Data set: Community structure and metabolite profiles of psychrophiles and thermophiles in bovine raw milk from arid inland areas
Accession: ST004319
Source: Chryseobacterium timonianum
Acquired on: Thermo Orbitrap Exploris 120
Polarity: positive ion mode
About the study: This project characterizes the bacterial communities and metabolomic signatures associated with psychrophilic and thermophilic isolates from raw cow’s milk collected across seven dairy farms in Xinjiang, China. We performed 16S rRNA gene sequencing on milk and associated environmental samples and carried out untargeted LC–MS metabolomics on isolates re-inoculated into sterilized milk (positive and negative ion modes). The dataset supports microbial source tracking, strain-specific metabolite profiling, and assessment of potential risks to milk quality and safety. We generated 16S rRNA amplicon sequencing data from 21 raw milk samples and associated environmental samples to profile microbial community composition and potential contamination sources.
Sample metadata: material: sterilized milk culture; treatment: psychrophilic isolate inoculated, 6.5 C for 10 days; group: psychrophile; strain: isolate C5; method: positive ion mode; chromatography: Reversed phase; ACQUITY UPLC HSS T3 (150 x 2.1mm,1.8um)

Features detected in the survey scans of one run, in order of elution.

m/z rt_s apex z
113.9639 414 1.8e6 -
535.8571 414 5.9e5 -
153.0914 414 4.7e5 -
664.3863 415 2.1e6 1
228.2328 416 3.2e6 1
423.2179 416 5.5e6 1
112.0182 417 1.1e6 -
299.2590 417 6.1e5 -
284.2956 417 3.0e7 1
421.2024 417 1.5e6 1
441.2284 417 7.2e5 1
946.7439 417 5.6e5 1
376.3222 418 5.0e5 -
634.4550 418 6.1e5 1
601.3151 418 8.7e5 1
353.2479 419 5.9e5 2
437.1970 419 5.5e5 -
535.3554 419 8.4e5 -
580.9165 419 4.8e5 -
924.5344 419 4.5e5 1
172.1337 419 1.2e6 -
590.4284 419 6.4e5 1
188.1286 419 5.5e5 -
312.3271 420 1.7e7 1
441.3949 420 5.9e5 -
546.4016 420 7.2e5 1
558.9032 420 5.9e5 -
856.7168 420 5.7e5 -
654.4650 420 5.0e5 -
324.2906 420 5.4e5 -
502.3750 421 5.7e5 1
419.2783 421 7.9e5 1
507.3302 421 7.6e5 -
458.3494 421 5.8e5 -
425.2159 422 1.9e8 1
827.4422 422 8.7e6 1
463.3047 422 9.4e5 -
217.0349 422 8.5e5 -
503.1589 422 8.0e5 -
430.1937 422 7.2e5 2
270.1079 422 6.0e5 -
441.1901 422 5.5e5 -
129.0186 422 5.4e5 -
439.2131 422 4.7e5 -
466.2423 422 4.7e5 -
403.2339 422 4.9e7 1
329.1605 422 1.1e7 1
448.2919 422 3.1e6 1
361.2233 422 2.8e6 1
273.0976 422 1.7e6 -
456.1695 422 1.6e6 1
249.5936 422 9.4e5 2
482.2554 422 7.4e5 1
213.0764 422 6.1e5 -
157.0135 422 5.7e5 -
493.2028 422 8.7e5 -
259.1547 422 7.5e5 -
269.1391 422 5.3e5 -
368.3897 422 9.6e5 1
185.0813 422 6.3e5 -
468.2759 423 1.6e6 1
336.3272 423 7.0e6 1
228.2328 423 9.1e5 -
203.1800 424 8.5e6 1
457.2820 424 1.3e6 1
909.4996 424 1.0e6 1
221.1907 424 7.8e5 -
507.2730 424 2.7e7 1
485.2912 424 2.5e7 1
502.3179 424 2.3e7 1
530.3492 424 1.1e7 1
528.3335 424 3.6e6 1
479.2637 424 2.8e6 1
295.1735 424 1.5e6 1
337.2021 424 1.3e6 -
290.6222 424 9.9e5 2
771.0366 424 4.6e5 2
991.5575 424 1.3e6 1
986.6015 424 7.2e5 1
308.2593 425 1.2e6 -
532.3552 425 8.2e5 -
495.3145 425 7.4e5 -
133.1017 425 4.5e5 -
298.3113 425 2.0e6 1
482.3707 425 6.1e5 1
360.3272 425 5.6e5 -
438.3441 425 5.4e5 -
443.2994 426 8.7e5 1
526.3971 426 5.8e5 1
339.2326 426 4.7e5 -
399.2729 426 7.1e5 1
487.3251 426 6.2e5 1
360.1782 426 5.8e5 -
422.2342 426 5.8e5 -
200.2014 427 6.3e5 -
424.2496 429 9.4e5 1
653.9631 429 5.8e5 1
409.2020 430 5.7e5 -
381.2070 430 5.5e5 -
536.8901 430 5.1e5 -
644.4962 431 2.0e6 1
543.3120 431 4.7e5 -
439.2128 431 2.0e6 1
601.3151 431 1.0e6 1
311.3148 431 6.2e5 -
423.2178 431 5.4e5 -
600.4703 432 2.9e6 1
554.5522 432 6.4e5 -
605.4255 432 1.7e6 -
561.3231 432 5.2e5 -
862.6267 432 4.8e5 -
661.9613 432 4.8e5 2
562.4031 432 4.8e5 -
310.3113 433 2.6e6 -
199.1698 433 7.2e5 -
111.1171 433 5.9e5 -
850.4250 433 5.8e5 -
776.5757 433 5.2e5 1
421.2028 433 5.1e5 -
513.4207 434 9.9e5 1
732.5481 434 7.4e5 1
280.2643 434 1.5e7 1
340.3947 435 2.4e6 1
344.3170 435 2.1e6 1
263.2377 435 1.3e6 1
688.5243 435 1.1e6 1
693.4809 435 6.5e5 1
337.3305 435 6.4e5 -
518.3756 435 5.8e5 -
485.1140 436 4.4e6 1
463.1321 436 2.9e6 1
445.1214 436 2.2e6 1
371.1023 436 1.3e6 1
480.1587 436 1.1e6 1
223.0642 436 9.2e5 -
297.0833 436 9.0e5 -
304.2644 436 7.2e5 1
322.2750 437 3.1e6 1
649.4518 437 1.1e6 1
562.3898 437 7.4e5 1
496.2710 437 5.6e5 1
850.4249 438 6.3e5 -
863.2243 438 6.0e5 -
606.4288 438 5.7e5 -
628.1965 438 4.6e6 1
556.4439 438 3.1e6 1
633.1518 438 2.2e6 1
561.4000 438 2.0e6 1
593.1598 439 5.7e5 1
518.3756 439 6.7e5 -
631.1951 439 8.4e5 1
369.2622 439 5.3e5 -
228.2328 439 8.4e5 -
512.4172 440 3.4e6 -
517.3727 440 2.4e6 -
647.3432 440 4.6e5 -
429.3197 441 6.2e6 1
473.3460 441 4.0e6 1
468.3906 441 3.7e6 1
424.3645 441 3.4e6 1
407.3373 441 6.5e5 -
385.2936 441 5.2e6 1
380.3382 441 2.2e6 1
363.3116 441 1.5e6 1
336.3118 441 1.1e6 -
319.2852 441 1.3e6 1
601.3151 441 5.2e5 1
341.2672 442 3.8e6 1
395.2227 443 1.1e6 1
352.3221 443 1.6e6 1
423.2179 443 1.4e6 1
374.3041 443 1.1e6 1
370.3326 445 1.3e6 1
413.2885 445 1.4e6 -
501.3412 445 1.2e6 -
408.3327 445 4.6e5 -
637.3071 445 2.6e6 1
457.3148 445 1.3e6 -
540.4120 445 7.9e5 -
654.3337 445 1.7e6 1
659.2894 445 1.4e6 1
781.9650 445 4.6e5 -
452.3594 446 7.3e5 1
496.3857 446 7.9e5 1
548.3025 446 6.8e5 1
545.3672 446 6.5e5 1
531.2757 447 1.2e6 1
553.2576 447 9.4e5 1
576.3340 447 4.6e5 -
457.3690 447 1.8e6 1
294.2800 448 6.1e5 -
